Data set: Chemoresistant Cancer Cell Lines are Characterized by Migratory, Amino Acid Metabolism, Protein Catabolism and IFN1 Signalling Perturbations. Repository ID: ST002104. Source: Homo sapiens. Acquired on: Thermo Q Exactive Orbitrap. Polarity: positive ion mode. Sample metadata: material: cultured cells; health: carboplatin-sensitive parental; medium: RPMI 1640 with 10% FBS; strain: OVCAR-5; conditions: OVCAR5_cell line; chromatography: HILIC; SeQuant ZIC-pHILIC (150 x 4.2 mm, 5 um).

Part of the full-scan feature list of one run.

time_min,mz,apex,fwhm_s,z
2.46,145.0015,4.0e6,5,-
2.98,212.0951,4.4e7,12,1
2.99,838.5572,8.1e6,7,1
3.01,792.5737,1.6e7,6,1
3.01,766.5573,8.5e6,7,1
3.01,764.5422,5.5e6,7,1
3.02,492.3238,9.1e6,7,1
3.04,880.5895,9.7e6,8,1
3.04,788.5417,7.8e6,8,1
3.04,790.5555,4.5e6,10,1
3.07,1194.8192,1.4e7,6,1
3.08,610.5396,4.8e6,9,1
3.08,934.6390,4.8e6,7,1
3.10,680.4783,1.2e8,10,1
3.10,663.4533,3.1e7,10,-
3.10,586.5404,5.3e6,18,1
3.10,638.5714,4.9e6,10,1
3.12,386.3263,7.9e6,15,1
3.12,490.3443,6.2e6,9,1
3.12,1070.7549,4.8e6,7,1
3.13,709.3772,1.0e7,14,1
3.15,750.4060,8.0e7,14,1
3.15,473.3192,5.0e6,11,1
3.16,391.2841,1.5e8,13,1
3.16,149.0231,1.7e7,24,1
3.18,664.4606,2.7e7,15,1
3.18,742.6366,1.9e7,12,1
3.18,708.4884,1.5e7,14,-
3.18,688.5206,1.3e7,14,1
3.18,776.5722,9.3e6,14,-
3.18,808.5830,7.0e6,24,1
3.18,403.2326,6.4e6,13,-
3.18,711.3769,6.3e6,11,1
3.18,741.6396,5.0e6,12,-
3.18,832.5838,4.6e6,11,1
3.18,753.5130,4.5e6,14,1
3.18,647.4584,4.0e6,14,1
3.19,576.4107,2.3e7,19,-
3.19,620.4364,2.2e7,17,1
3.19,600.4684,1.7e7,17,1
3.19,794.6056,6.8e6,29,-
3.19,796.5397,6.7e6,13,1
3.19,820.6015,6.1e6,14,1
3.19,645.4981,5.2e6,14,-
3.22,772.5801,6.7e6,24,-
3.22,709.4903,6.2e6,14,1
3.24,556.4419,1.7e7,18,1
3.24,752.5081,9.1e6,13,-
3.24,713.6081,7.4e6,49,-
3.24,768.5929,6.8e6,23,-
3.24,810.5994,6.7e6,27,1
3.24,782.5666,6.0e6,22,1
3.24,812.6134,5.3e6,37,1
3.24,792.5878,4.1e6,15,-
3.25,338.3416,4.5e7,39,1
3.25,784.5838,2.7e7,28,1
3.25,532.3848,2.4e7,18,1
3.25,376.3418,2.1e7,14,1
3.25,488.3585,1.9e7,22,1
3.25,512.4160,1.7e7,21,1
3.25,644.4941,1.6e7,14,-
3.25,730.5361,1.2e7,23,1
3.25,770.6068,7.0e6,38,-
3.25,756.5521,5.4e6,23,1
3.27,786.5995,2.1e8,42,1
3.27,758.5679,1.1e8,32,1
3.27,714.6049,3.6e7,49,1
3.27,718.5751,3.1e7,46,1
3.27,762.5904,1.7e7,43,1
3.27,468.3897,1.6e7,20,1
3.27,444.3320,1.5e7,24,-
3.27,359.3154,9.6e6,13,1
3.27,706.5353,7.4e6,30,1
3.27,584.3978,6.9e6,13,-
3.28,760.5830,1.3e8,49,-
3.28,732.5521,9.0e7,32,1
3.28,704.5206,1.2e7,22,1
3.28,87.4000,1.1e7,43,-
3.28,577.4143,8.0e6,17,1
3.28,87.5115,5.6e6,43,-
3.28,796.6173,4.6e6,41,1
3.30,744.5948,1.5e7,40,-
3.30,401.3416,5.8e6,37,1
3.31,424.3631,1.3e7,23,-
3.31,815.6340,4.7e6,50,-
3.34,761.5868,6.2e7,49,-
3.34,400.3055,7.8e6,28,-
3.34,356.2793,4.1e6,27,-
3.34,702.5611,4.1e6,25,-
3.34,692.5592,4.1e6,29,-
3.36,772.6194,1.1e7,34,-
3.37,746.6086,3.5e7,52,-
3.37,336.3100,4.6e6,22,-
3.39,393.2858,8.8e7,31,1
3.39,703.5738,1.1e7,46,-
3.39,380.3368,9.1e6,29,-
3.39,814.6300,8.6e6,52,-
3.39,377.2625,4.2e6,29,-
3.40,279.1590,1.5e7,21,1
3.40,745.5975,7.2e6,39,-
